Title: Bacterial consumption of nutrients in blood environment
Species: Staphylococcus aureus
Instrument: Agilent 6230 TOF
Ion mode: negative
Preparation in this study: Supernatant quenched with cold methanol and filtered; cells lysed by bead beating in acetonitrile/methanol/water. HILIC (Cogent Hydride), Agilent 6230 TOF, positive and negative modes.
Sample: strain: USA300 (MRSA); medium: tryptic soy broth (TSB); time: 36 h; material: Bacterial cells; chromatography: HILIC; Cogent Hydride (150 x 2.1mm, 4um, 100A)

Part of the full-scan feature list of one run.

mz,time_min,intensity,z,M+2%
920.650,7.09,6.9e3,-,-
870.639,7.09,6.0e3,-,-
130.957,7.11,3.0e4,-,-
298.880,7.11,9.2e3,-,-
770.703,7.11,7.5e3,-,-
702.714,7.11,7.4e3,-,-
854.664,7.11,6.4e3,-,-
323.051,7.12,9.0e3,-,-
1022.579,7.12,8.3e3,-,-
716.689,7.12,7.0e3,-,-
280.907,7.14,3.9e4,1,19
448.830,7.14,2.6e4,-,-
532.791,7.14,2.1e4,1,43
516.817,7.14,1.5e4,-,-
684.740,7.14,1.3e4,-,-
752.727,7.14,9.9e3,-,-
632.727,7.14,8.4e3,-,-
868.639,7.14,8.4e3,-,-
466.803,7.14,7.3e3,-,-
322.055,7.14,7.0e3,-,-
700.714,7.16,1.3e4,1,-
473.001,7.16,7.5e3,-,-
556.963,7.16,6.9e3,-,-
380.842,7.17,2.5e4,1,33
464.804,7.17,1.8e4,-,-
450.829,7.17,8.8e3,-,-
686.739,7.17,6.8e3,-,-
602.777,7.17,6.3e3,-,-
364.868,7.19,3.2e4,-,-
768.701,7.19,1.4e4,-,-
296.881,7.21,3.5e4,-,-
616.752,7.21,1.6e4,1,51
548.765,7.21,1.2e4,-,-
488.975,7.21,8.6e3,-,-
784.676,7.22,1.0e4,1,70
158.045,7.22,7.4e3,-,-
550.764,7.22,7.2e3,-,-
182.043,7.24,3.0e4,1,-
459.325,7.24,1.5e4,-,-
160.060,7.24,1.3e4,-,-
